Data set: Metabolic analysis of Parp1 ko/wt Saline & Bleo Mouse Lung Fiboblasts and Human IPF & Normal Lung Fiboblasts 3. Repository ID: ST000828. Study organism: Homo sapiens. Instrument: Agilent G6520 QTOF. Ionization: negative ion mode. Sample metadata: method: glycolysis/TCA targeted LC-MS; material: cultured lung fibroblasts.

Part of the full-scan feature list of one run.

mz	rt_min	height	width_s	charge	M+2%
265.148	6.38	5.6e2	26	-	-
345.090	6.40	7.1e2	8	-	-
187.095	6.40	5.5e2	36	-	-
320.061	6.40	5.4e2	5	-	-
693.970	6.41	1.3e3	129	-	-
1007.994	6.41	1.3e3	13	-	-
1046.006	6.41	1.2e3	7	-	-
223.023	6.41	1.1e3	57	-	-
828.987	6.41	1.1e3	14	-	-
1176.236	6.41	1.0e3	6	-	-
603.958	6.41	1.0e3	16	-	-
151.050	6.41	9.5e2	7	-	-
299.001	6.41	9.2e2	14	-	-
884.004	6.41	9.1e2	10	-	-
357.930	6.41	8.9e2	31	-	-
256.095	6.41	7.8e2	35	-	-
345.012	6.41	7.4e2	13	-	-
1092.137	6.41	6.6e2	23	-	-
1010.020	6.41	6.3e2	20	-	-
840.006	6.41	6.3e2	11	-	-
994.022	6.41	5.9e2	7	-	-
305.245	6.41	5.8e2	19	-	-
882.996	6.41	5.7e2	10	-	-
481.966	6.41	5.6e2	10	-	-
244.085	6.43	9.1e2	37	-	-
417.073	6.43	7.1e2	27	-	-
352.080	6.45	8.9e2	33	-	-
235.178	6.45	8.4e2	11	-	-
712.277	6.45	6.6e2	26	-	-
197.069	6.45	6.5e2	13	-	-
197.020	6.45	5.6e2	18	-	-
197.023	6.46	5.6e2	10	-	-
130.085	6.48	8.8e2	10	-	-
271.088	6.48	6.9e2	9	-	-
221.123	6.48	5.4e2	10	-	-
263.053	6.50	1.2e3	26	-	-
150.041	6.50	7.4e2	21	-	-
138.020	6.50	6.3e2	54	-	-
577.157	6.50	5.8e2	15	-	-
1008.006	6.53	1.1e3	10	-	-
808.274	6.53	1.1e3	32	1	-
757.979	6.53	8.5e2	57	-	-
292.225	6.53	7.5e2	16	-	-
121.033	6.55	1.2e3	48	-	-
978.977	6.55	9.5e2	166	-	-
183.003	6.55	8.9e2	11	-	-
352.215	6.55	5.8e2	16	-	-
94.924	6.55	5.4e2	60	-	-
962.993	6.55	5.2e2	33	-	-
503.966	6.55	5.1e2	21	-	-
248.040	6.56	1.2e3	20	-	-
299.001	6.56	7.2e2	12	-	-
469.944	6.56	6.7e2	10	-	-
225.081	6.56	6.6e2	5	-	-
1005.010	6.56	6.3e2	16	-	-
345.084	6.56	5.3e2	10	-	-
305.018	6.58	1.1e3	17	-	-
967.386	6.58	5.6e2	11	-	-
320.060	6.58	5.2e2	9	-	-
807.274	6.60	1.0e3	28	-	-
239.066	6.60	9.4e2	16	-	-
305.247	6.60	6.0e2	10	-	-
209.072	6.60	5.4e2	9	-	-
316.271	6.61	5.8e2	10	-	-
293.176	6.63	6.5e2	24	-	-
311.168	6.65	6.7e2	8	-	-
235.182	6.65	6.5e2	11	-	-
269.248	6.65	5.4e2	10	-	-
176.987	6.68	1.2e3	7	-	-
150.933	6.68	9.2e2	52	-	-
999.017	6.68	8.1e2	29	-	-
197.063	6.68	6.1e2	6	-	-
796.021	6.70	1.1e3	33	-	-
176.992	6.70	8.7e2	8	-	-
151.053	6.70	7.0e2	17	-	-
177.038	6.70	6.7e2	10	-	-
152.934	6.70	6.6e2	5	-	-
192.959	6.70	5.4e2	11	-	-
158.083	6.70	5.4e2	24	-	-
132.899	6.71	7.4e2	16	-	-
235.177	6.71	6.7e2	8	-	-
271.085	6.75	8.2e2	39	-	-
643.282	6.76	7.9e2	19	-	-
512.262	6.76	6.4e2	16	-	-
256.092	6.76	6.2e2	11	-	-
352.219	6.78	8.3e2	22	-	-
379.244	6.78	7.5e2	5	-	-
152.929	6.78	6.6e2	9	-	-
858.977	6.78	6.0e2	25	-	-
512.272	6.80	5.7e2	13	-	-
171.101	6.81	1.1e3	60	-	-
176.987	6.83	9.8e2	7	-	-
152.933	6.85	5.6e2	17	-	-
345.012	6.86	5.7e2	9	-	-
201.033	6.86	5.4e2	17	-	-
263.051	6.88	1.1e3	7	-	-
295.074	6.88	9.5e2	15	-	-
203.081	6.88	5.2e2	10	-	-
215.033	6.90	1.1e3	20	-	-
225.083	6.90	6.4e2	9	-	-
